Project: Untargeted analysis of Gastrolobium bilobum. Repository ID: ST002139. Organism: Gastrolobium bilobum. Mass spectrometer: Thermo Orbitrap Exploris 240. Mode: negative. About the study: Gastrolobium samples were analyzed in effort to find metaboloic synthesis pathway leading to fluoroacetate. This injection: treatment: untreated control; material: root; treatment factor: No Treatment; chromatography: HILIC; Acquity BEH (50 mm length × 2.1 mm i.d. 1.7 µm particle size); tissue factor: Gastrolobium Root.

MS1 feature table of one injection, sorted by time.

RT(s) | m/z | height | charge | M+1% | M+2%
10 | 128.960 | 2.8e5 | - | - | -
10 | 283.264 | 2.4e5 | - | - | -
10 | 580.339 | 2.0e5 | 1 | 36 | -
10 | 277.184 | 1.8e5 | - | - | -
10 | 395.244 | 1.7e5 | - | - | -
10 | 528.088 | 1.6e5 | - | - | -
10 | 195.139 | 1.6e5 | - | - | -
10 | 294.135 | 1.6e5 | - | - | -
10 | 82.972 | 1.4e5 | - | - | -
10 | 530.085 | 1.3e5 | - | - | -
10 | 265.148 | 1.3e5 | - | - | -
10 | 63.993 | 1.2e5 | - | - | -
10 | 353.201 | 9.5e4 | - | - | -
10 | 99.926 | 9.3e4 | - | - | -
10 | 338.161 | 8.9e4 | - | - | -
10 | 556.459 | 8.3e4 | 1 | 41 | -
10 | 225.150 | 7.2e4 | - | - | -
10 | 289.181 | 6.2e4 | - | - | -
10 | 102.932 | 6.1e4 | - | - | -
10 | 371.259 | 6.0e4 | - | - | -
10 | 428.188 | 5.9e4 | - | - | -
10 | 145.931 | 5.5e4 | - | - | -
10 | 114.990 | 5.5e4 | - | - | -
10 | 251.095 | 5.4e4 | - | - | -
10 | 449.150 | 4.9e4 | - | - | -
10 | 223.134 | 5.4e5 | 1 | 13 | -
10 | 536.987 | 5.1e5 | 1 | 25 | 81
10 | 325.184 | 4.6e5 | 1 | 18 | -
10 | 403.307 | 3.4e5 | 1 | 25 | -
10 | 383.190 | 2.9e5 | 1 | 22 | -
10 | 534.989 | 2.2e5 | 1 | 26 | -
10 | 379.195 | 1.5e5 | - | - | -
10 | 596.334 | 1.5e5 | - | - | -
10 | 216.088 | 1.5e5 | - | - | -
10 | 113.989 | 1.5e5 | - | - | -
10 | 440.224 | 1.4e5 | 1 | 43 | -
10 | 291.200 | 1.4e5 | - | - | -
10 | 60.780 | 1.3e5 | - | - | -
10 | 503.066 | 1.2e5 | - | - | -
10 | 491.268 | 1.2e5 | - | - | -
10 | 477.254 | 1.2e5 | - | - | -
10 | 393.197 | 1.1e5 | - | - | -
10 | 211.134 | 1.1e5 | - | - | -
10 | 78.919 | 1.1e5 | - | - | -
10 | 269.131 | 1.0e5 | - | - | -
10 | 317.140 | 9.4e4 | - | - | -
10 | 330.171 | 9.2e4 | - | - | -
10 | 501.069 | 9.2e4 | - | - | -
10 | 80.917 | 8.7e4 | - | - | -
10 | 88.004 | 8.5e4 | - | - | -
10 | 409.223 | 8.3e4 | - | - | -
10 | 305.216 | 8.2e4 | - | - | -
10 | 227.059 | 8.0e4 | - | - | -
10 | 145.942 | 7.4e4 | - | - | -
10 | 437.256 | 7.0e4 | - | - | -
10 | 285.065 | 6.3e4 | - | - | -
10 | 209.118 | 5.7e4 | - | - | -
10 | 221.155 | 5.3e4 | - | - | -
10 | 400.157 | 5.2e4 | - | - | -
10 | 270.135 | 4.9e4 | - | - | -
10 | 148.919 | 4.9e4 | - | - | -
10 | 135.012 | 4.9e4 | - | - | -
10 | 187.061 | 4.7e4 | - | - | -
10 | 593.388 | 4.4e4 | - | - | -
10 | 277.145 | 4.4e5 | - | - | -
10 | 393.278 | 3.1e5 | 1 | 21 | 23
10 | 410.291 | 2.7e5 | - | - | -
10 | 285.909 | 2.2e5 | - | - | -
10 | 355.158 | 2.0e5 | 1 | 33 | -
10 | 685.260 | 1.5e5 | - | - | -
10 | 355.176 | 1.5e5 | - | - | -
10 | 171.066 | 1.3e5 | - | - | -
10 | 683.262 | 1.3e5 | - | - | -
10 | 297.244 | 1.3e5 | - | - | -
10 | 459.203 | 1.1e5 | - | - | -
10 | 280.155 | 1.1e5 | - | - | -
10 | 400.262 | 1.1e5 | - | - | -
10 | 225.113 | 1.0e5 | - | - | -
10 | 445.329 | 1.0e5 | - | - | -
10 | 395.208 | 9.2e4 | - | - | -
10 | 298.120 | 9.2e4 | - | - | -
10 | 446.222 | 8.8e4 | - | - | -
10 | 540.983 | 8.7e4 | - | - | -
10 | 194.082 | 8.5e4 | - | - | -
10 | 419.203 | 8.0e4 | - | - | -
10 | 317.212 | 7.9e4 | - | - | -
10 | 364.286 | 7.1e4 | - | - | -
10 | 272.187 | 6.8e4 | - | - | -
10 | 341.233 | 6.5e4 | - | - | -
10 | 271.083 | 6.4e4 | - | - | -
10 | 401.158 | 5.9e4 | - | - | -
10 | 261.098 | 5.7e4 | - | - | -
10 | 129.019 | 4.9e4 | - | - | -
10 | 115.004 | 4.7e4 | - | - | -
10 | 395.292 | 4.9e5 | 1 | 26 | -
10 | 433.284 | 4.8e5 | 1 | 21 | 36
10 | 398.328 | 4.2e5 | - | - | -
10 | 430.317 | 3.3e5 | - | - | -
10 | 377.197 | 2.3e5 | - | - | -
10 | 564.006 | 2.2e5 | - | - | -
10 | 280.119 | 1.8e5 | - | - | -
10 | 413.302 | 1.7e5 | 1 | 28 | -
10 | 457.264 | 1.6e5 | - | - | -
10 | 562.008 | 1.3e5 | - | - | -
10 | 236.093 | 1.2e5 | - | - | -
10 | 386.283 | 1.1e5 | - | - | -
10 | 165.019 | 1.0e5 | - | - | -
10 | 327.164 | 9.6e4 | - | - | -
10 | 441.298 | 9.3e4 | - | - | -
10 | 396.312 | 9.2e4 | - | - | -
10 | 62.985 | 8.9e4 | - | - | -
10 | 283.068 | 7.8e4 | - | - | -
10 | 337.214 | 7.6e4 | - | - | -
10 | 308.151 | 7.6e4 | - | - | -
10 | 425.254 | 6.8e4 | - | - | -
10 | 118.924 | 5.5e4 | - | - | -
10 | 243.978 | 5.4e4 | - | - | -
10 | 166.051 | 4.8e4 | - | - | -
11 | 259.955 | 3.2e5 | - | - | -
11 | 427.282 | 3.1e5 | 1 | 22 | -
11 | 325.166 | 2.5e5 | - | - | -
11 | 211.098 | 2.3e5 | - | - | -
11 | 458.288 | 1.9e5 | 1 | 21 | -
11 | 353.161 | 1.7e5 | - | - | -
11 | 309.207 | 1.4e5 | - | - | -
11 | 566.005 | 1.3e5 | - | - | -
11 | 415.282 | 1.2e5 | - | - | -
11 | 239.903 | 1.1e5 | - | - | -
11 | 230.028 | 7.3e4 | - | - | -
11 | 177.092 | 6.9e4 | - | - | -
11 | 439.306 | 6.7e4 | - | - | -
11 | 405.253 | 6.7e4 | - | - | -
11 | 323.223 | 6.6e4 | - | - | -
11 | 158.976 | 6.3e4 | - | - | -
11 | 303.145 | 5.3e4 | - | - | -
11 | 457.292 | 5.2e4 | - | - | -
11 | 317.176 | 5.2e4 | - | - | -
11 | 297.207 | 5.0e4 | - | - | -
11 | 428.302 | 4.5e5 | - | - | -
11 | 418.273 | 3.1e5 | 1 | 24 | -
11 | 293.151 | 3.0e5 | 1 | 17 | -
11 | 297.077 | 2.8e5 | - | - | -
11 | 385.296 | 2.5e5 | - | - | -
11 | 403.281 | 2.4e5 | - | - | -
11 | 384.215 | 1.9e5 | 1 | 30 | -
11 | 432.272 | 1.6e5 | - | - | -
11 | 233.936 | 1.6e5 | - | - | -
11 | 220.098 | 1.4e5 | - | - | -
11 | 152.035 | 1.3e5 | - | - | -
11 | 241.144 | 1.3e5 | - | - | -
11 | 404.276 | 1.1e5 | - | - | -
11 | 376.262 | 8.9e4 | - | - | -
11 | 338.136 | 7.7e4 | - | - | -
11 | 395.175 | 7.0e4 | - | - | -
11 | 411.287 | 6.8e4 | - | - | -
11 | 236.953 | 5.7e4 | - | - | -
11 | 138.020 | 5.6e5 | - | - | -
11 | 445.292 | 4.1e5 | - | - | -
11 | 200.986 | 3.1e5 | - | - | -
11 | 165.031 | 2.3e5 | - | - | -
11 | 385.234 | 1.6e5 | - | - | -
11 | 404.241 | 1.3e5 | - | - | -
11 | 455.264 | 1.1e5 | - | - | -
11 | 283.191 | 1.1e5 | - | - | -
11 | 188.942 | 1.0e5 | - | - | -
11 | 356.146 | 7.9e4 | - | - | -
11 | 387.287 | 7.6e4 | - | - | -
11 | 387.251 | 6.6e4 | - | - | -
11 | 371.154 | 5.3e4 | - | - | -
11 | 501.269 | 3.1e5 | 1 | 29 | -
11 | 295.155 | 1.9e5 | - | - | -
11 | 238.072 | 1.7e5 | - | - | -
11 | 271.228 | 1.6e5 | - | - | -
11 | 394.220 | 1.4e5 | - | - | -
11 | 518.259 | 1.3e5 | - | - | -
11 | 296.032 | 1.1e5 | - | - | -
11 | 376.188 | 8.8e4 | - | - | -
11 | 456.986 | 8.8e4 | - | - | -
11 | 335.223 | 8.5e4 | - | - | -
11 | 410.982 | 7.0e4 | - | - | -
11 | 341.161 | 6.2e4 | - | - | -
11 | 297.171 | 6.0e4 | - | - | -
11 | 186.934 | 5.1e4 | - | - | -
11 | 333.207 | 4.4e4 | - | - | -
11 | 444.298 | 4.4e4 | - | - | -
11 | 154.999 | 5.5e5 | - | - | -
11 | 240.161 | 3.8e5 | 1 | 12 | -
11 | 403.208 | 2.2e5 | - | - | -
11 | 325.202 | 1.2e5 | - | - | -
11 | 397.073 | 1.1e5 | - | - | -
11 | 179.010 | 9.7e4 | - | - | -
11 | 321.139 | 9.7e4 | - | - | -
11 | 169.051 | 8.8e4 | - | - | -
11 | 434.214 | 8.8e4 | - | - | -
11 | 283.155 | 6.5e4 | - | - | -
11 | 210.077 | 5.9e4 | - | - | -
11 | 419.302 | 5.7e4 | - | - | -
11 | 422.305 | 5.7e4 | - | - | -
11 | 163.040 | 5.6e4 | - | - | -
11 | 417.261 | 5.2e4 | - | - | -
11 | 430.227 | 4.3e5 | 1 | 30 | -
11 | 330.062 | 3.4e5 | 1 | 22 | -
11 | 418.220 | 3.0e5 | 1 | 19 | -
11 | 416.338 | 2.9e5 | 1 | 26 | -
11 | 121.030 | 2.6e5 | - | - | -
11 | 499.171 | 2.3e5 | - | - | -
11 | 449.279 | 2.0e5 | - | - | -
11 | 432.333 | 1.5e5 | - | - | -
11 | 401.230 | 1.4e5 | - | - | -
11 | 492.293 | 9.5e4 | - | - | -
11 | 425.328 | 9.4e4 | - | - | -
11 | 303.043 | 9.3e4 | - | - | -
11 | 401.266 | 9.0e4 | - | - | -
11 | 255.160 | 7.4e4 | - | - | -
11 | 307.080 | 7.4e4 | - | - | -
11 | 349.867 | 5.8e4 | - | - | -
11 | 252.043 | 5.4e4 | - | - | -
11 | 170.833 | 4.8e4 | - | - | -
11 | 80.002 | 4.8e4 | - | - | -
11 | 137.024 | 4.4e4 | - | - | -
11 | 337.173 | 5.6e5 | 1 | 10 | -
11 | 165.056 | 4.6e5 | - | - | -
11 | 151.040 | 3.7e5 | - | - | -
11 | 320.183 | 3.6e5 | - | - | -
11 | 433.328 | 3.5e5 | 1 | 26 | -
11 | 274.177 | 3.4e5 | - | - | -
11 | 200.104 | 1.9e5 | - | - | -
11 | 310.154 | 1.8e5 | - | - | -
11 | 449.324 | 1.7e5 | - | - | -
11 | 299.150 | 1.7e5 | - | - | -
11 | 209.155 | 1.7e5 | - | - | -
11 | 344.041 | 1.4e5 | - | - | -
11 | 406.309 | 1.4e5 | - | - | -
11 | 420.289 | 1.3e5 | - | - | -
11 | 287.045 | 1.1e5 | - | - | -
11 | 241.039 | 8.4e4 | - | - | -
11 | 206.082 | 7.1e4 | - | - | -
11 | 451.275 | 5.8e4 | - | - | -
12 | 219.099 | 5.3e5 | - | - | -
12 | 447.308 | 4.9e5 | 1 | 25 | -
12 | 463.303 | 2.2e5 | 1 | 31 | -
12 | 99.020 | 2.2e5 | - | - | -
12 | 446.312 | 2.2e5 | - | - | -
12 | 356.171 | 1.5e5 | 1 | 19 | -
12 | 287.086 | 1.0e5 | - | - | -
12 | 436.284 | 9.6e4 | - | - | -
12 | 243.015 | 9.5e4 | - | - | -
12 | 407.169 | 7.5e4 | - | - | -
12 | 473.895 | 6.5e4 | - | - | -
12 | 327.254 | 4.5e4 | - | - | -
12 | 421.226 | 2.1e5 | - | - | -
12 | 483.162 | 1.2e5 | - | - | -
12 | 167.837 | 8.8e4 | - | - | -
12 | 316.140 | 7.4e4 | - | - | -
12 | 259.119 | 6.8e4 | - | - | -
12 | 171.831 | 6.6e4 | - | - | -
12 | 254.140 | 6.4e4 | - | - | -
12 | 456.143 | 4.9e4 | - | - | -
12 | 453.259 | 3.1e5 | 1 | 30 | -
12 | 466.172 | 1.9e5 | 1 | 22 | -
12 | 407.253 | 1.4e5 | - | - | -
12 | 233.103 | 6.7e4 | - | - | -
12 | 296.223 | 6.0e4 | - | - | -
12 | 262.976 | 5.5e4 | - | - | -
12 | 262.145 | 5.2e4 | - | - | -
12 | 325.141 | 4.5e4 | - | - | -
12 | 229.181 | 4.5e4 | - | - | -
12 | 224.803 | 4.4e4 | - | - | -
12 | 222.077 | 2.7e5 | - | - | -
12 | 227.129 | 1.7e5 | - | - | -
12 | 299.092 | 1.4e5 | - | - | -
12 | 321.211 | 1.4e5 | - | - | -
12 | 285.077 | 1.4e5 | - | - | -
12 | 304.169 | 1.3e5 | - | - | -
12 | 473.073 | 1.3e5 | - | - | -
12 | 395.244 | 1.1e5 | - | - | -
12 | 439.191 | 8.6e4 | - | - | -
12 | 333.167 | 7.8e4 | - | - | -
12 | 345.203 | 6.9e4 | - | - | -
12 | 475.197 | 6.4e4 | - | - | -
12 | 231.051 | 5.0e4 | - | - | -
12 | 149.024 | 4.4e4 | - | - | -
12 | 249.150 | 5.3e5 | 1 | 14 | -
12 | 331.188 | 4.1e5 | 1 | 18 | -
12 | 135.971 | 3.8e5 | - | - | -
12 | 183.005 | 3.1e5 | - | - | -
12 | 502.090 | 2.5e5 | - | - | -
12 | 307.195 | 2.4e5 | - | - | -
12 | 500.092 | 2.2e5 | 1 | 23 | -
12 | 313.238 | 1.7e5 | 1 | 28 | -
12 | 382.184 | 1.6e5 | 1 | 22 | -
12 | 303.156 | 1.3e5 | - | - | -
12 | 475.071 | 1.2e5 | - | - | -
12 | 458.240 | 1.0e5 | - | - | -
12 | 351.220 | 8.8e4 | - | - | -
12 | 320.146 | 8.1e4 | - | - | -
12 | 195.066 | 7.7e4 | - | - | -
12 | 285.134 | 7.1e4 | - | - | -
12 | 458.272 | 6.9e4 | - | - | -
12 | 319.188 | 5.5e4 | - | - | -
12 | 171.030 | 5.1e4 | - | - | -
12 | 427.343 | 4.8e4 | - | - | -
12 | 279.095 | 3.1e5 | - | - | -
12 | 216.099 | 2.8e5 | - | - | -
12 | 378.251 | 2.1e5 | 1 | 25 | -
12 | 255.066 | 1.4e5 | - | - | -
12 | 51.031 | 1.1e5 | - | - | -
12 | 98.025 | 1.0e5 | - | - | -
12 | 282.208 | 8.6e4 | - | - | -
12 | 345.132 | 8.3e4 | - | - | -
12 | 363.973 | 6.4e4 | - | - | -
12 | 423.074 | 5.1e4 | - | - | -
12 | 336.116 | 4.9e4 | - | - | -
12 | 337.206 | 1.7e5 | - | - | -
12 | 299.223 | 1.7e5 | - | - | -
12 | 239.056 | 1.5e5 | - | - | -
12 | 495.257 | 1.4e5 | 1 | 32 | 38
12 | 207.078 | 1.0e5 | - | - | -
12 | 270.073 | 6.5e4 | - | - | -
12 | 377.070 | 5.8e4 | - | - | -
12 | 621.347 | 5.5e4 | - | - | -
13 | 279.164 | 2.5e5 | - | - | -
13 | 263.052 | 2.3e5 | - | - | -
13 | 127.040 | 2.1e5 | - | - | -
13 | 263.016 | 9.4e4 | - | - | -
13 | 332.022 | 8.6e4 | - | - | -
13 | 323.188 | 7.5e4 | - | - | -
13 | 260.057 | 7.0e4 | - | - | -
13 | 393.197 | 5.8e4 | - | - | -
13 | 312.124 | 5.1e4 | - | - | -
13 | 145.062 | 4.6e4 | - | - | -
13 | 299.186 | 3.4e5 | 1 | 18 | -
13 | 309.174 | 3.1e5 | 1 | 18 | -
13 | 285.207 | 2.3e5 | 1 | 16 | -
13 | 254.176 | 2.2e5 | 1 | 19 | -
13 | 158.925 | 2.1e5 | - | - | -
13 | 263.165 | 2.0e5 | 1 | 21 | -
13 | 246.062 | 1.9e5 | - | - | -
13 | 57.976 | 1.7e5 | - | - | -
13 | 155.874 | 1.3e5 | - | - | -
13 | 314.049 | 1.3e5 | - | - | -
13 | 420.236 | 1.2e5 | - | - | -
13 | 449.323 | 1.2e5 | 1 | 25 | -
13 | 157.872 | 7.3e4 | - | - | -
13 | 339.838 | 5.8e4 | - | - | -
13 | 181.051 | 5.5e4 | - | - | -
13 | 140.035 | 4.4e4 | - | - | -
13 | 225.017 | 3.1e5 | - | - | -
13 | 381.231 | 1.0e5 | - | - | -
13 | 259.191 | 6.3e4 | - | - | -
13 | 295.157 | 6.1e4 | - | - | -
13 | 146.966 | 4.2e5 | - | - | -
13 | 271.192 | 3.2e5 | 1 | 16 | -
13 | 472.249 | 2.9e5 | 1 | 28 | -
13 | 327.218 | 1.7e5 | - | - | -
13 | 455.259 | 1.3e5 | - | - | -
13 | 409.253 | 1.3e5 | - | - | -
13 | 111.009 | 1.1e5 | - | - | -
13 | 213.113 | 1.0e5 | - | - | -
13 | 251.132 | 8.1e4 | - | - | -
13 | 285.171 | 8.0e4 | - | - | -
13 | 297.040 | 7.9e4 | - | - | -
13 | 392.229 | 6.3e4 | - | - | -
13 | 191.932 | 5.7e4 | - | - | -
13 | 285.244 | 5.2e4 | - | - | -
13 | 329.233 | 5.7e5 | 1 | 28 | -
13 | 162.839 | 2.5e5 | - | - | -
13 | 267.160 | 2.4e5 | - | - | -
13 | 211.061 | 2.3e5 | - | - | -
13 | 270.207 | 1.7e5 | - | - | -
13 | 317.063 | 1.5e5 | - | - | -
13 | 308.121 | 1.3e5 | - | - | -
13 | 346.057 | 8.2e4 | - | - | -
13 | 259.816 | 8.1e4 | - | - | -
13 | 287.223 | 6.6e4 | - | - | -
13 | 219.950 | 4.5e4 | - | - | -
13 | 207.919 | 1.4e5 | - | - | -
13 | 201.150 | 9.0e4 | - | - | -
13 | 213.880 | 7.2e4 | - | - | -
13 | 197.890 | 6.4e4 | - | - | -
13 | 181.026 | 6.3e4 | - | - | -
13 | 175.981 | 5.9e4 | - | - | -
13 | 146.966 | 5.8e5 | - | - | -
13 | 257.176 | 4.4e5 | 1 | 18 | -
13 | 160.842 | 2.4e5 | - | - | -
13 | 115.015 | 1.9e5 | - | - | -
13 | 248.922 | 1.4e5 | - | - | -
13 | 353.200 | 1.3e5 | - | - | -
13 | 343.213 | 1.2e5 | - | - | -
13 | 271.228 | 9.3e4 | - | - | -
13 | 159.066 | 7.8e4 | - | - | -
13 | 151.004 | 7.3e4 | - | - | -
13 | 124.984 | 6.6e4 | - | - | -
13 | 390.214 | 6.5e4 | - | - | -
13 | 185.866 | 6.2e4 | - | - | -
13 | 317.172 | 4.9e4 | - | - | -
13 | 195.066 | 4.6e4 | - | - | -
13 | 238.072 | 4.6e4 | - | - | -
14 | 211.098 | 4.9e5 | - | - | -
14 | 339.108 | 4.0e5 | 1 | 14 | -
